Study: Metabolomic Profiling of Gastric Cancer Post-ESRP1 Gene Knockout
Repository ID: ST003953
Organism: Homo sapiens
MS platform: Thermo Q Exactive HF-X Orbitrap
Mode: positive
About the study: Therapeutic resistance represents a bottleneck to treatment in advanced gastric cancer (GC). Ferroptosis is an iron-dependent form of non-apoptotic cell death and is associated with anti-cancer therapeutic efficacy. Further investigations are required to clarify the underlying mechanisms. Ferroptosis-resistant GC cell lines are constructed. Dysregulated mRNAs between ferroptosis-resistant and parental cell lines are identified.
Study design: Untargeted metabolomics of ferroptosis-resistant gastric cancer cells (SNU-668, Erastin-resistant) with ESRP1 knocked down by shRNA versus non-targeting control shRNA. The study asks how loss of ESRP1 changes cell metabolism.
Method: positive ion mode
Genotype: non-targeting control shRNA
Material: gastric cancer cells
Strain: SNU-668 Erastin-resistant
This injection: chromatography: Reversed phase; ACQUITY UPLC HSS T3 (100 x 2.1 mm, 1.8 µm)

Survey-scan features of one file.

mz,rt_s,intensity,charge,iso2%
119.0856,115,4.1e6,-,-
137.1323,115,8.4e5,-,-
86.9931,115,5.4e6,-,-
100.0246,115,3.1e6,-,-
90.0553,115,3.1e6,-,-
141.9584,115,2.4e6,-,-
308.0903,115,1.3e6,-,-
153.1272,115,1.1e6,-,-
110.0089,116,7.2e6,-,-
156.9745,116,9.5e5,-,-
125.1122,116,9.1e6,-,-
91.0577,116,7.8e6,-,-
88.0761,116,6.7e6,-,-
120.0656,116,1.7e6,-,-
134.0447,116,1.6e6,-,-
132.0766,116,1.5e6,-,-
123.0139,116,1.2e6,-,-
139.1116,116,1.3e6,-,-
102.0916,117,5.6e6,-,-
145.0344,117,1.8e6,-,-
106.0043,118,1.3e6,-,-
177.0241,118,1.9e6,-,-
136.0756,119,7.4e5,-,-
87.9939,120,7.8e5,-,-
225.1311,120,7.2e5,-,-
82.0656,121,1.0e7,-,-
222.1121,121,2.5e6,1,-
132.0767,121,1.4e6,-,-
109.1014,122,1.8e6,-,-
99.0807,122,1.3e6,-,-
114.0915,122,5.1e6,-,-
79.0184,122,1.4e6,-,-
362.1549,122,1.3e6,-,-
90.9481,122,8.5e5,-,-
100.0246,123,3.8e6,1,-
132.0766,123,1.6e6,-,-
163.1326,123,7.8e5,-,-
155.0813,123,7.6e5,-,-
102.0916,123,5.4e6,-,-
159.0136,123,1.9e6,1,-
73.0653,124,3.0e6,-,-
83.0379,124,1.6e6,-,-
84.0848,124,7.1e5,-,-
82.0656,125,1.1e7,-,-
110.0089,125,7.5e6,-,-
102.0916,125,6.3e6,-,-
100.0246,125,4.1e6,1,-
136.0756,125,8.8e5,-,-
88.0761,126,6.3e6,-,-
114.0915,126,5.1e6,-,-
132.0767,126,1.3e6,-,-
114.0735,127,8.4e6,-,-
97.0651,127,2.0e6,-,-
83.0381,127,1.9e6,-,-
110.0089,128,8.3e6,-,-
88.0761,128,6.5e6,-,-
114.0915,128,5.4e6,-,-
143.1065,128,7.1e5,-,-
127.1117,128,1.7e6,-,-
82.0142,129,3.1e6,-,-
89.0713,129,9.4e5,-,-
200.0401,130,8.4e5,-,-
102.0916,131,6.6e6,-,-
100.0246,131,5.7e6,-,-
98.9845,131,3.6e6,-,-
123.0404,131,2.6e6,-,-
74.0605,131,2.6e6,-,-
88.0761,132,5.9e6,-,-
113.9638,132,1.8e6,-,-
219.1335,133,1.1e6,-,-
94.0454,133,8.1e6,-,-
117.9906,133,8.2e5,-,-
138.0427,133,7.9e5,-,-
110.0089,133,8.1e6,-,-
103.1120,133,5.3e6,-,-
123.0404,133,3.2e6,-,-
419.1763,133,2.2e6,1,-
182.1034,133,1.4e6,-,-
84.0961,133,1.0e6,-,-
194.1173,134,1.8e6,-,-
95.0494,134,1.3e6,-,-
250.0929,134,2.0e6,1,-
101.0254,134,1.0e6,-,-
136.0617,134,7.6e5,-,-
73.5323,135,4.1e6,-,-
70.0131,136,1.0e6,-,-
88.0761,136,6.5e6,-,-
114.0735,137,8.7e6,-,-
81.5210,137,1.5e6,-,-
73.5323,138,5.6e6,-,-
247.1283,138,2.9e6,1,-
212.1207,138,1.4e6,-,-
102.0916,139,6.9e6,-,-
82.0142,139,4.7e6,-,-
98.5124,139,1.4e6,-,-
86.0969,139,4.5e6,-,-
90.5262,139,3.9e6,-,-
83.0608,139,2.4e6,-,-
440.9647,140,2.8e6,2,-
441.2154,140,1.8e6,-,-
587.6177,140,1.6e6,3,-
118.0350,141,9.9e5,-,-
381.7210,141,9.9e5,2,-
83.0608,142,2.5e6,-,-
254.8165,142,1.7e6,3,-
102.0916,143,8.2e6,-,-
100.0246,143,7.4e6,-,-
83.5363,143,4.4e6,-,-
102.0222,143,1.2e6,-,-
118.0350,143,9.6e5,-,-
141.0063,143,9.5e5,-,-
346.5162,143,8.7e5,-,-
209.1260,143,8.3e5,-,-
351.5115,143,7.6e5,3,-
88.0761,144,5.7e6,-,-
473.9884,144,1.6e6,-,-
418.7028,144,8.4e5,-,-
82.0656,144,1.2e7,-,-
474.2389,144,1.0e6,-,-
631.6492,144,7.7e5,3,-
355.6760,145,5.6e6,2,-
386.5547,145,4.6e6,3,-
208.6466,145,1.2e6,-,-
579.3293,145,1.1e6,2,-
233.0991,145,7.9e5,-,-
490.7116,145,3.4e6,2,-
295.1806,145,2.8e6,2,-
318.1655,145,1.7e6,-,-
355.5654,145,9.8e5,-,-
278.8395,145,8.5e5,3,-
130.1590,145,8.4e5,-,-
290.1706,145,8.3e5,-,-
192.1380,145,8.0e5,-,-
85.0288,145,7.8e5,-,-
344.5809,145,7.5e5,-,-
589.3542,145,7.5e5,-,-
100.0246,146,6.5e6,-,-
415.2212,146,1.3e6,3,-
655.6514,146,9.5e5,3,-
474.4896,146,8.2e5,-,-
688.1549,146,7.7e5,-,-
223.1073,146,8.3e6,1,-
94.5458,146,2.0e6,-,-
180.0877,146,2.0e6,-,-
346.1965,146,1.4e6,-,-
142.0604,146,1.1e6,-,-
202.1071,146,1.1e6,-,-
203.1387,146,1.0e6,-,-
136.0756,146,9.5e5,-,-
237.1229,146,7.9e5,-,-
141.0507,146,7.8e5,-,-
125.0153,146,7.1e5,-,-
102.0916,146,8.1e6,-,-
189.1231,146,3.6e6,1,-
242.0994,146,2.4e6,-,-
249.1263,146,1.4e6,-,-
184.0966,146,8.0e5,-,-
384.1867,147,5.5e6,2,-
176.0738,147,5.1e6,1,-
196.0966,147,2.1e6,-,-
320.1578,147,7.5e5,-,-
110.0089,147,8.4e6,-,-
233.1493,147,1.2e6,-,-
334.2004,147,7.4e5,-,-
114.0735,148,7.8e6,-,-
83.5364,148,4.3e6,-,-
82.0143,148,4.6e6,-,-
312.1910,148,1.4e6,-,-
319.9451,148,1.2e6,-,-
394.1711,148,1.1e6,-,-
452.1765,148,1.0e6,-,-
488.7325,148,9.9e5,2,-
405.1793,148,7.3e5,-,-
201.1230,149,2.1e6,-,-
142.0711,149,1.8e6,-,-
320.1957,149,8.5e5,-,-
100.0760,149,2.2e6,-,-
347.1916,149,1.0e6,-,-
336.1545,149,9.1e5,-,-
360.2119,149,8.6e5,-,-
217.1044,149,8.2e5,-,-
271.1759,150,1.5e6,2,-
317.1812,150,1.3e6,-,-
195.1225,150,1.0e6,-,-
95.0494,150,9.7e5,-,-
88.0761,150,6.2e6,-,-
432.7004,150,2.9e6,2,-
261.1439,150,1.6e6,-,-
310.8579,150,1.2e6,3,-
243.1335,150,9.3e5,-,-
465.7835,151,8.6e5,-,-
370.5393,151,3.6e6,-,-
384.1141,151,3.0e6,1,-
278.1563,151,1.1e6,-,-
252.0722,151,1.1e6,-,-
527.2810,151,9.9e5,-,-
373.2070,151,8.9e5,-,-
278.4070,151,8.3e5,-,-
88.0761,152,6.0e6,-,-
419.7054,152,3.8e6,2,-
375.6781,152,1.9e6,2,-
231.1699,152,1.2e6,-,-
555.3057,152,9.0e5,2,-
304.1496,152,8.9e5,-,-
371.2077,152,8.3e5,-,-
416.7231,153,1.5e6,2,-
114.0735,153,8.7e6,-,-
103.1120,153,6.7e6,-,-
125.1122,153,3.5e6,-,-
370.8735,153,2.0e6,-,-
344.1809,153,7.2e5,-,-
375.1872,154,1.1e7,2,-
110.0089,154,9.4e6,-,-
346.6765,154,4.1e6,2,-
417.2446,154,1.0e7,1,-
88.0761,154,6.2e6,-,-
276.1800,154,5.7e6,1,-
102.0341,154,1.2e6,-,-
129.0226,154,7.4e5,-,-
365.1917,154,7.1e5,-,-
82.0143,154,4.6e6,-,-
74.5311,154,1.3e6,-,-
188.0765,154,1.1e6,-,-
84.0118,154,7.8e5,-,-
408.8815,154,7.1e5,3,-
83.5363,155,4.9e6,-,-
246.1444,155,4.2e6,1,-
176.0738,155,3.6e6,-,-
270.1918,155,8.5e5,-,-
229.1542,155,3.5e6,1,-
241.1542,155,1.8e6,1,-
330.1675,155,1.0e6,2,-
119.0856,156,2.8e6,-,-
280.1285,156,1.1e6,-,-
146.1174,157,6.7e6,1,-
149.0477,157,8.4e5,-,-
358.1960,157,7.4e5,2,-
114.0735,158,9.1e6,-,-
272.2326,158,1.3e6,-,-
394.1714,158,9.0e5,-,-
94.5462,158,2.4e6,-,-
308.6860,158,1.2e6,2,-
338.1337,158,1.1e6,-,-
85.0783,158,8.7e5,-,-
84.0673,159,1.6e6,-,-
337.1496,159,1.1e6,-,-
259.1645,159,7.6e5,-,-
209.1645,159,1.5e6,-,-
239.1484,159,9.0e5,-,-
191.0945,159,8.3e5,-,-
110.0089,160,1.0e7,-,-
231.1698,160,1.2e6,-,-
117.0569,160,1.0e6,-,-
330.2014,160,1.7e6,-,-
223.1073,160,1.2e6,-,-
91.0451,160,1.0e6,-,-
365.1809,161,2.3e6,2,-
177.0908,161,1.2e6,-,-
132.0807,161,6.9e6,-,-
123.0404,161,5.8e6,-,-
170.0600,161,5.8e6,-,-
273.0713,161,3.8e6,1,-
143.0727,161,3.2e6,-,-
463.2271,161,2.7e6,3,-
227.0785,161,2.4e6,-,-
142.0650,161,2.2e6,-,-
206.0943,161,1.4e6,-,-
84.0844,161,1.2e6,-,-
157.0758,161,1.1e6,-,-
160.0816,161,9.4e5,-,-
101.0254,161,9.3e5,-,-
167.0126,161,9.2e5,-,-
130.0651,162,1.1e7,1,-
94.5457,162,2.5e6,-,-
160.0755,162,2.1e6,-,-
115.0544,162,1.9e6,-,-
221.0917,162,1.5e6,-,-
74.0327,162,1.2e6,-,-
83.0689,162,1.0e6,-,-
409.1859,162,8.7e5,-,-
74.0969,162,7.9e5,-,-
363.1601,162,7.7e5,-,-
189.0680,162,7.6e5,-,-
407.1703,162,7.2e5,-,-
165.0606,162,7.1e5,-,-
102.0916,162,8.8e6,-,-
394.7279,162,1.4e6,2,-
113.0599,162,1.2e6,-,-
99.5314,162,9.4e5,-,-
171.0700,162,8.1e5,-,-
152.0387,163,1.4e6,-,-
136.0616,163,4.8e6,-,-
182.0364,163,3.6e6,-,-
89.0391,163,2.2e6,-,-
202.0328,164,7.6e6,-,-
155.0388,164,4.9e6,-,-
104.0497,164,3.6e6,-,-
95.0494,164,3.5e6,-,-
156.0309,164,3.3e6,-,-
286.0320,164,3.0e6,-,-
155.0256,164,2.9e6,-,-
125.0154,164,2.8e6,-,-
156.0019,164,2.6e6,-,-
77.0393,164,2.3e6,-,-
139.0307,164,2.2e6,-,-
251.1636,164,1.6e6,-,-
101.0391,164,1.5e6,-,-
127.0125,164,1.1e6,-,-
201.0445,164,1.1e7,-,-
268.0214,164,8.5e6,1,37
202.0346,164,7.6e6,-,-
222.0289,164,6.2e6,-,-
622.0922,164,5.1e6,-,-
165.0099,164,4.9e6,-,-
203.0417,164,4.7e6,-,-
183.0206,164,4.4e6,-,-
138.0233,164,3.7e6,-,-
620.0949,164,3.4e6,-,-
313.1304,164,3.3e6,-,-
421.0556,164,3.2e6,-,-
423.0528,164,2.7e6,-,-
224.0257,164,2.4e6,-,-
399.0859,164,2.2e6,-,-
156.0761,164,2.1e6,-,-
624.0905,164,2.1e6,-,-
202.0219,164,2.1e6,-,-
157.0361,164,1.8e6,-,-
202.0658,164,1.8e6,-,-
469.0582,164,1.3e6,-,-
84.0960,164,1.3e6,-,-
102.0467,165,3.4e6,-,-
103.0547,165,2.6e6,-,-
335.1051,165,2.4e6,-,-
113.0154,165,2.3e6,-,-
309.0479,165,2.1e6,-,-
214.0501,165,1.8e6,-,-
84.0666,165,1.6e6,-,-
167.0069,165,1.6e6,-,-
442.7466,165,1.3e6,-,-
185.0176,165,1.3e6,-,-
120.0237,165,1.1e6,-,-
140.0202,165,9.3e5,-,-
348.1759,165,2.4e6,-,-
336.0849,165,1.9e6,-,-
280.1617,165,1.4e6,-,-
311.0449,165,1.2e6,-,-
328.0788,165,1.1e6,-,-
79.0758,166,2.2e6,-,-
261.1262,166,1.7e6,-,-
199.3020,166,1.7e6,-,-
389.2020,166,1.5e6,-,-
281.1125,166,1.0e7,1,-
192.0686,166,5.7e6,-,-
144.0653,166,3.0e6,-,-
260.0431,166,1.4e6,-,-
114.0735,167,9.9e6,-,-
202.0527,167,7.1e6,-,-
139.1116,167,1.6e6,-,-
114.1137,167,1.3e6,-,-
296.6628,167,8.7e5,-,-
91.0577,167,3.9e6,-,-
279.6854,167,1.4e6,-,-
465.9860,167,1.2e6,-,-
129.1274,167,1.0e6,-,-
83.0378,168,4.9e6,-,-
114.0687,168,1.4e6,-,-
280.1285,168,8.2e5,-,-
72.0813,168,1.4e6,-,-
691.3193,168,9.6e5,-,-
184.0837,168,8.3e5,-,-
83.0860,168,4.7e6,-,-
90.5262,168,4.0e6,-,-
200.0705,168,1.1e6,-,-
444.2279,168,1.1e6,-,-
195.0650,168,9.8e5,-,-
274.6461,168,9.7e5,-,-
137.1323,168,9.1e5,-,-
465.7353,168,8.9e5,-,-
426.2139,168,8.5e5,-,-
506.5840,168,8.2e5,-,-
232.1540,168,7.5e5,-,-
195.1013,169,2.5e6,-,-
524.9569,169,2.2e6,-,-
376.1705,169,1.4e6,-,-
70.0131,169,9.6e5,-,-
143.1065,169,7.9e5,-,-
123.1168,169,7.1e5,-,-
74.0605,169,2.6e6,-,-
85.1016,169,2.1e6,-,-
548.9355,169,1.6e6,-,-
154.0069,169,1.3e6,-,-
412.2041,169,1.1e6,-,-
237.1228,169,9.7e5,-,-
368.1440,169,7.2e5,-,-
209.1645,170,2.2e6,-,-
332.1806,170,8.6e5,-,-
201.9917,170,8.5e5,-,-
747.8380,170,8.4e5,-,-
265.1307,170,7.3e5,-,-
149.0232,170,1.2e7,-,-
